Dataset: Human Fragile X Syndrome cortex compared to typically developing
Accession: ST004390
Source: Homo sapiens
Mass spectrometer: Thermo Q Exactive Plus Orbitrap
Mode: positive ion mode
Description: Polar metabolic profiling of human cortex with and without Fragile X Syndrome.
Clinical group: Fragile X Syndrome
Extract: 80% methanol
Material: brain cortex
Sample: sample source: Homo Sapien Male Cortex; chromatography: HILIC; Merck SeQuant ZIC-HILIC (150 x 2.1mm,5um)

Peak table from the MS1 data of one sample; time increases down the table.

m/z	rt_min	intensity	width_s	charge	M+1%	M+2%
144.066	1.68	2.5e5	23	-	-	-
304.175	1.68	2.2e5	27	-	-	-
344.279	1.68	2.2e5	16	-	-	-
279.232	1.68	1.8e5	19	-	-	-
126.055	1.68	1.5e5	30	-	-	-
270.279	1.68	1.2e5	29	-	-	-
481.312	1.68	9.9e4	24	-	-	-
565.314	1.68	9.8e4	30	-	-	-
910.988	1.68	8.5e4	11	-	-	-
233.190	1.68	7.3e4	22	-	-	-
548.298	1.68	7.2e4	14	-	-	-
282.279	1.68	7.0e4	33	-	-	-
327.232	1.68	6.8e4	11	-	-	-
103.723	1.68	6.5e4	9	-	-	-
103.778	1.68	5.8e4	7	-	-	-
232.082	1.68	4.9e4	13	-	-	-
621.303	1.70	3.2e5	22	-	-	-
464.313	1.70	1.6e5	27	-	-	-
272.258	1.70	1.6e5	26	-	-	-
303.231	1.70	1.5e5	17	-	-	-
438.297	1.70	1.4e5	25	-	-	-
297.242	1.70	1.3e5	17	-	-	-
599.319	1.70	1.1e5	23	-	-	-
281.247	1.70	1.1e5	23	-	-	-
924.502	1.70	1.1e5	23	2	103	-
260.168	1.70	9.5e4	10	-	-	-
277.216	1.70	7.4e4	19	-	-	-
167.034	1.70	6.7e4	19	-	-	-
191.179	1.70	6.7e4	11	-	-	-
485.333	1.70	6.1e4	16	-	-	-
582.312	1.70	5.7e4	11	-	-	-
108.045	1.70	5.1e4	10	-	-	-
184.073	1.73	5.0e5	33	-	-	-
502.293	1.73	3.3e5	29	1	32	-
295.226	1.73	1.5e5	16	-	-	-
568.339	1.73	1.5e5	30	-	-	-
948.025	1.73	1.0e5	30	-	-	-
370.258	1.73	1.0e5	14	-	-	-
147.080	1.73	9.3e4	58	-	-	-
263.237	1.73	8.2e4	13	-	-	-
299.258	1.73	7.7e4	14	-	-	-
316.285	1.73	6.3e4	20	-	-	-
415.211	1.73	6.1e4	13	-	-	-
292.300	1.73	6.0e4	16	-	-	-
271.227	1.73	5.9e4	7	-	-	-
117.102	1.73	5.6e4	13	-	-	-
285.298	1.73	5.3e4	17	-	-	-
287.149	1.73	4.6e4	7	-	-	-
555.293	1.75	4.3e5	23	-	-	-
228.232	1.75	4.0e5	29	1	17	-
232.137	1.75	3.0e5	10	-	-	-
338.142	1.75	2.5e5	13	-	-	-
603.293	1.75	2.2e5	24	1	49	-
573.303	1.75	2.0e5	24	-	-	-
466.329	1.75	1.8e5	30	1	33	-
290.142	1.75	1.4e5	10	-	-	-
326.163	1.75	1.3e5	20	-	-	-
263.200	1.75	1.1e5	10	-	-	-
158.083	1.75	9.2e4	12	-	-	-
325.216	1.75	7.2e4	13	-	-	-
159.075	1.75	7.2e4	12	-	-	-
302.178	1.75	6.1e4	7	-	-	-
789.619	1.75	6.1e4	20	-	-	-
256.227	1.75	6.1e4	9	-	-	-
267.195	1.75	5.7e4	11	-	-	-
110.060	1.75	5.6e4	23	-	-	-
544.340	1.77	5.3e5	29	1	33	-
482.324	1.77	5.0e5	29	1	27	-
480.308	1.77	3.7e5	24	-	-	-
301.216	1.77	1.8e5	22	-	-	-
581.308	1.77	1.8e5	24	-	-	-
284.056	1.77	9.8e4	12	-	-	-
271.154	1.77	9.3e4	22	-	-	-
496.302	1.77	8.7e4	22	-	-	-
510.355	1.77	8.5e4	26	-	-	-
482.360	1.77	7.2e4	14	-	-	-
299.200	1.77	6.9e4	13	-	-	-
251.200	1.77	6.8e4	26	-	-	-
345.275	1.77	6.6e4	10	-	-	-
315.195	1.77	5.8e4	9	-	-	-
292.202	1.80	4.5e5	19	-	-	-
113.060	1.80	3.8e5	22	-	-	-
125.096	1.80	1.0e5	27	-	-	-
272.222	1.80	1.0e5	17	-	-	-
546.282	1.80	1.0e5	23	-	-	-
95.050	1.80	1.0e5	39	-	-	-
386.254	1.80	9.1e4	10	-	-	-
236.113	1.80	7.7e4	10	-	-	-
603.340	1.80	6.9e4	19	-	-	-
159.065	1.80	6.6e4	10	-	-	-
242.121	1.80	6.6e4	9	-	-	-
332.279	1.80	6.5e4	11	-	-	-
340.194	1.80	6.1e4	12	-	-	-
140.011	1.80	5.7e4	16	-	-	-
255.159	1.82	5.2e5	10	1	16	-
258.116	1.82	5.0e5	14	1	14	-
454.292	1.82	4.1e5	25	1	25	-
260.131	1.82	3.5e5	13	-	-	-
195.102	1.82	3.4e5	16	-	-	-
218.121	1.82	3.0e5	10	-	-	-
172.116	1.82	2.7e5	16	-	-	-
246.116	1.82	2.7e5	10	-	-	-
335.221	1.82	2.1e5	24	-	-	-
109.101	1.82	2.1e5	26	-	-	-
195.138	1.82	2.0e5	17	-	-	-
272.185	1.82	1.9e5	10	-	-	-
228.196	1.82	1.8e5	20	-	-	-
319.227	1.82	1.7e5	25	-	-	-
317.211	1.82	1.6e5	26	-	-	-
219.174	1.82	1.5e5	26	-	-	-
556.296	1.82	1.2e5	23	-	-	-
135.117	1.82	1.0e5	32	-	-	-
214.216	1.82	9.3e4	24	-	-	-
244.227	1.82	9.2e4	22	-	-	-
147.117	1.82	8.5e4	22	-	-	-
151.148	1.82	7.9e4	9	-	-	-
309.227	1.82	7.8e4	7	-	-	-
99.081	1.82	6.8e4	13	-	-	-
509.155	1.82	6.7e4	9	-	-	-
225.148	1.82	6.6e4	13	-	-	-
223.169	1.82	6.4e4	17	-	-	-
341.211	1.82	6.4e4	16	-	-	-
335.185	1.82	5.7e4	19	-	-	-
498.283	1.82	5.6e4	14	-	-	-
300.163	1.82	5.4e4	11	-	-	-
233.154	1.82	5.4e4	13	-	-	-
272.131	1.85	3.5e5	10	-	-	-
200.201	1.85	3.1e5	20	-	-	-
316.102	1.85	2.1e5	13	-	-	-
191.143	1.85	2.0e5	19	-	-	-
167.070	1.85	1.8e5	16	-	-	-
298.147	1.85	1.8e5	20	-	-	-
179.107	1.85	1.7e5	17	-	-	-
334.113	1.85	1.4e5	12	-	-	-
219.138	1.85	1.1e5	19	-	-	-
123.117	1.85	1.1e5	24	-	-	-
153.091	1.85	1.0e5	25	-	-	-
760.638	1.85	9.5e4	29	-	-	-
388.226	1.85	8.8e4	10	-	-	-
151.112	1.85	8.8e4	23	-	-	-
947.523	1.85	8.2e4	32	-	-	-
217.122	1.85	7.6e4	20	-	-	-
217.107	1.85	7.3e4	10	-	-	-
117.070	1.85	6.2e4	23	-	-	-
239.128	1.85	5.6e4	9	-	-	-
146.980	1.87	6.5e5	12	-	-	-
468.308	1.87	5.7e5	19	-	-	-
233.117	1.87	4.6e5	9	-	-	-
251.128	1.87	3.8e5	10	-	-	-
449.348	1.87	3.0e5	19	-	-	-
408.162	1.87	2.6e5	12	-	-	-
111.081	1.87	1.6e5	17	-	-	-
232.100	1.87	1.5e5	17	-	-	-
177.127	1.87	1.3e5	23	-	-	-
211.133	1.87	1.2e5	20	-	-	-
149.060	1.87	1.2e5	22	-	-	-
149.096	1.87	1.2e5	37	-	-	-
254.211	1.87	1.1e5	10	-	-	-
139.075	1.87	1.1e5	33	-	-	-
205.122	1.87	1.0e5	19	-	-	-
251.185	1.87	9.3e4	12	-	-	-
813.684	1.87	8.2e4	30	-	-	-
179.143	1.87	8.2e4	17	-	-	-
250.051	1.87	8.1e4	10	-	-	-
161.132	1.87	8.0e4	17	-	-	-
169.122	1.87	8.0e4	9	-	-	-
342.248	1.87	7.7e4	7	-	-	-
214.099	1.87	7.6e4	10	-	-	-
372.259	1.87	7.5e4	7	-	-	-
149.132	1.87	7.2e4	29	-	-	-
221.117	1.87	7.1e4	14	-	-	-
564.358	1.87	7.0e4	10	-	-	-
235.111	1.87	6.9e4	7	-	-	-
566.264	1.87	6.8e4	7	-	-	-
400.244	1.87	6.7e4	24	-	-	-
205.159	1.87	6.5e4	13	-	-	-
203.143	1.87	6.1e4	14	-	-	-
359.221	1.87	6.0e4	13	-	-	-
123.081	1.89	6.5e5	16	-	-	-
476.306	1.89	5.4e5	13	1	24	-
317.189	1.89	4.0e5	10	1	20	-
261.127	1.89	3.3e5	9	-	-	-
107.049	1.89	3.0e5	20	-	-	-
139.112	1.89	2.7e5	17	-	-	-
97.065	1.89	2.4e5	23	-	-	-
520.337	1.89	2.0e5	23	-	-	-
101.060	1.89	1.9e5	23	-	-	-
281.196	1.89	1.8e5	10	-	-	-
168.069	1.89	1.6e5	7	-	-	-
137.096	1.89	1.4e5	25	-	-	-
240.232	1.89	1.4e5	37	-	-	-
86.006	1.89	1.3e5	23	-	-	-
187.079	1.89	1.2e5	7	-	-	-
81.070	1.89	1.2e5	26	-	-	-
274.274	1.89	1.0e5	27	-	-	-
165.127	1.89	8.0e4	13	-	-	-
337.237	1.89	7.9e4	12	-	-	-
251.164	1.89	7.5e4	10	-	-	-
237.148	1.89	7.2e4	12	-	-	-
171.101	1.89	6.9e4	12	-	-	-
242.248	1.89	6.8e4	22	-	-	-
235.169	1.89	6.5e4	17	-	-	-
193.159	1.89	6.3e4	16	-	-	-
279.101	1.89	6.2e4	6	-	-	-
151.075	1.89	6.0e4	19	-	-	-
212.085	1.89	5.1e4	16	-	-	-
316.157	1.92	2.0e5	22	-	-	-
121.101	1.92	1.8e5	23	-	-	-
288.253	1.92	1.8e5	22	-	-	-
759.636	1.92	1.7e5	35	-	-	-
169.086	1.92	1.6e5	16	-	-	-
328.233	1.92	1.5e5	12	-	-	-
201.127	1.92	1.4e5	14	-	-	-
141.091	1.92	1.2e5	26	-	-	-
124.084	1.92	1.2e5	19	-	-	-
235.133	1.92	1.1e5	20	-	-	-
155.107	1.92	1.1e5	29	-	-	-
240.196	1.92	1.0e5	10	-	-	-
99.044	1.92	1.0e5	17	-	-	-
216.196	1.92	9.3e4	10	-	-	-
181.122	1.92	8.4e4	26	-	-	-
262.111	1.92	7.6e4	7	-	-	-
197.117	1.92	6.5e4	10	-	-	-
221.154	1.92	6.4e4	14	-	-	-
214.180	1.92	5.5e4	12	-	-	-
178.035	1.92	5.2e4	13	-	-	-
303.173	1.94	4.7e5	10	-	-	-
354.127	1.94	2.9e5	12	-	-	-
95.086	1.94	2.2e5	26	-	-	-
469.312	1.94	1.5e5	19	-	-	-
193.122	1.94	1.4e5	29	-	-	-
115.076	1.94	1.4e5	17	-	-	-
311.206	1.94	1.3e5	10	-	-	-
237.170	1.94	1.3e5	9	-	-	-
321.000	1.94	1.2e5	7	-	-	-
165.091	1.94	1.1e5	26	-	-	-
181.159	1.94	1.1e5	6	-	-	-
272.095	1.94	8.9e4	10	-	-	-
229.143	1.94	8.4e4	12	-	-	-
175.112	1.94	7.4e4	16	-	-	-
223.133	1.94	7.1e4	14	-	-	-
267.180	1.97	4.1e5	9	-	-	-
198.185	1.97	3.8e5	9	-	-	-
343.295	1.97	2.9e5	14	-	-	-
208.170	1.97	2.3e5	9	-	-	-
319.003	1.97	2.0e5	7	-	-	-
230.248	1.97	1.9e5	20	-	-	-
202.090	1.97	1.9e5	7	-	-	-
257.222	1.97	1.7e5	13	-	-	-
414.148	1.97	1.7e5	12	-	-	-
146.063	1.97	1.4e5	7	-	-	-
330.238	1.97	1.3e5	7	-	-	-
376.190	1.97	1.3e5	6	-	-	-
163.148	1.97	1.2e5	9	-	-	-
183.102	1.97	1.2e5	19	-	-	-
209.154	1.97	1.2e5	22	-	-	-
301.285	1.97	1.1e5	12	-	-	-
409.183	1.97	1.0e5	7	-	-	-
125.060	1.97	7.0e4	10	-	-	-
190.090	1.99	6.1e5	7	-	-	-
371.227	1.99	5.1e5	10	1	17	-
223.154	1.99	4.2e5	7	-	-	-
578.338	1.99	4.2e5	10	1	29	-
174.058	1.99	4.2e5	9	-	-	-
180.175	1.99	3.7e5	7	-	-	-
216.105	1.99	2.6e5	7	-	-	-
350.163	1.99	2.1e5	7	-	-	-
234.116	1.99	1.8e5	9	-	-	-
622.364	1.99	1.3e5	12	-	-	-
325.013	1.99	1.2e5	17	-	-	-
394.179	1.99	1.1e5	6	-	-	-
376.223	1.99	7.8e4	7	-	-	-
342.238	2.02	4.1e5	9	-	-	-
253.164	2.02	3.7e5	7	-	-	-
370.122	2.02	2.8e5	9	-	-	-
314.142	2.02	2.0e5	13	-	-	-
287.142	2.02	1.9e5	10	-	-	-
365.157	2.02	1.5e5	9	-	-	-
314.217	2.02	1.3e5	7	-	-	-
187.144	2.02	1.1e5	22	-	-	-
167.107	2.02	9.6e4	32	-	-	-
288.071	2.02	6.1e4	10	-	-	-
558.561	2.04	3.5e5	17	-	-	-
651.353	2.04	2.7e5	12	1	42	-
229.101	2.04	2.7e5	9	-	-	-
132.011	2.04	2.7e5	20	-	-	-
230.175	2.04	2.7e5	6	-	-	-
278.142	2.04	2.4e5	6	-	-	-
323.109	2.04	2.3e5	6	-	-	-
181.097	2.04	1.9e5	9	-	-	-
151.039	2.04	1.9e5	7	-	-	-
321.131	2.04	1.7e5	6	-	-	-
582.259	2.04	1.6e5	7	-	-	-
197.045	2.04	1.6e5	9	-	-	-
363.216	2.04	1.5e5	13	-	-	-
526.258	2.04	1.3e5	7	-	-	-
333.206	2.04	1.2e5	22	-	-	-
109.065	2.04	1.1e5	23	-	-	-
232.082	2.04	1.1e5	6	-	-	-
312.126	2.04	1.0e5	13	-	-	-
107.086	2.04	1.0e5	27	-	-	-
93.070	2.04	9.3e4	23	-	-	-
385.207	2.06	6.6e5	4	-	-	-
192.102	2.06	6.5e5	6	-	-	-
176.074	2.06	5.7e5	6	-	-	-
121.029	2.06	5.3e5	10	-	-	-
216.069	2.06	5.3e5	4	-	-	-
89.060	2.06	5.2e5	10	-	-	-
177.112	2.06	4.9e5	7	-	-	-
209.138	2.06	3.7e5	7	-	-	-
548.291	2.06	3.5e5	6	-	-	-
204.069	2.06	3.3e5	55	-	-	-
304.158	2.06	3.3e5	9	-	-	-
332.218	2.06	3.2e5	7	-	-	-
388.153	2.06	2.9e5	6	-	-	-
948.330	2.06	2.8e5	10	1	41	-
245.138	2.06	2.7e5	6	-	-	-
256.081	2.06	2.5e5	7	-	-	-
122.027	2.06	2.4e5	19	-	-	-
216.159	2.06	2.4e5	9	-	-	-
328.223	2.06	2.3e5	7	-	-	-
199.108	2.06	2.1e5	9	-	-	-
227.128	2.06	1.8e5	14	-	-	-
248.131	2.06	1.8e5	6	-	-	-
200.074	2.06	1.8e5	6	-	-	-
330.137	2.06	1.7e5	10	-	-	-
399.260	2.06	1.6e5	6	-	-	-
583.198	2.06	1.6e5	9	-	-	-
332.152	2.06	1.6e5	10	-	-	-
318.181	2.06	1.6e5	9	-	-	-
513.303	2.06	1.5e5	6	-	-	-
213.160	2.06	1.4e5	25	-	-	-
214.071	2.06	1.4e5	6	-	-	-
172.133	2.06	1.4e5	28	-	-	-
415.254	2.06	1.2e5	19	-	-	-
105.070	2.06	1.2e5	29	-	-	-
456.282	2.06	1.2e5	6	-	-	-
196.060	2.06	1.2e5	10	-	-	-
244.137	2.06	1.1e5	7	-	-	-
209.128	2.06	1.1e5	12	-	-	-
230.121	2.06	1.0e5	6	-	-	-
276.126	2.06	9.1e4	13	-	-	-
211.144	2.06	8.6e4	10	-	-	-
326.180	2.06	6.0e4	10	-	-	-
220.096	2.09	6.2e5	7	-	-	-
186.112	2.09	6.1e5	31	-	-	-
249.127	2.09	5.9e5	20	-	-	-
504.265	2.09	5.0e5	7	1	24	-
608.312	2.09	4.6e5	6	1	31	-
192.159	2.09	3.3e5	14	-	-	-
486.292	2.09	1.9e5	7	-	-	-
592.317	2.09	1.9e5	7	-	-	-
288.191	2.09	1.8e5	7	-	-	-
434.195	2.09	1.7e5	4	-	-	-
286.074	2.09	1.7e5	19	-	-	-
243.134	2.09	1.7e5	10	-	-	-
257.149	2.09	1.3e5	6	-	-	-
201.160	2.09	1.3e5	12	-	-	-
228.123	2.09	1.3e5	16	-	-	-
525.255	2.09	1.3e5	6	-	-	-
368.229	2.09	1.2e5	12	-	-	-
103.055	2.09	9.4e4	7	-	-	-
365.232	2.09	8.8e4	17	-	-	-
546.332	2.09	7.9e4	9	-	-	-
126.091	2.11	4.4e5	20	-	-	-
460.238	2.11	3.8e5	10	-	-	-
125.107	2.14	1.9e5	26	-	-	-
143.118	2.14	1.2e5	26	-	-	-
261.132	2.14	8.6e4	7	-	-	-
413.239	2.14	5.2e4	17	-	-	-
520.313	2.16	2.7e5	23	1	35	-
260.186	2.16	2.2e5	26	-	-	-
187.107	2.16	3.6e4	13	-	-	-
295.165	2.18	3.2e5	29	-	-	-
156.102	2.18	2.5e5	29	-	-	-
212.091	2.18	2.2e5	41	-	-	-
154.086	2.18	8.6e4	84	-	-	-
235.111	2.18	7.0e4	26	-	-	-
274.176	2.18	5.7e4	41	-	-	-
122.097	2.18	5.2e4	42	-	-	-
198.058	2.18	5.0e4	10	-	-	-
103.956	2.21	3.6e5	6	-	-	-
184.060	2.21	1.1e5	19	-	-	-
206.154	2.21	7.2e4	31	-	-	-
112.087	2.21	6.6e4	46	-	-	-
703.574	2.21	4.3e4	17	-	-	-
186.058	2.23	3.1e5	23	-	-	-
237.123	2.23	2.7e5	42	-	-	-
217.155	2.23	2.6e5	36	-	-	-
219.080	2.23	2.1e5	23	-	-	-
267.134	2.23	1.9e5	51	-	-	-
107.071	2.23	8.1e4	65	-	-	-
286.958	2.23	6.4e4	49	-	-	-
350.171	2.23	5.8e4	41	-	-	-
145.032	2.26	1.1e5	39	-	-	-
188.176	2.26	6.9e4	52	-	-	-
130.123	2.26	4.5e4	32	-	-	-
232.191	2.28	2.2e5	80	-	-	-
190.053	2.28	1.8e5	22	-	-	-
330.202	2.28	1.3e5	49	-	-	-
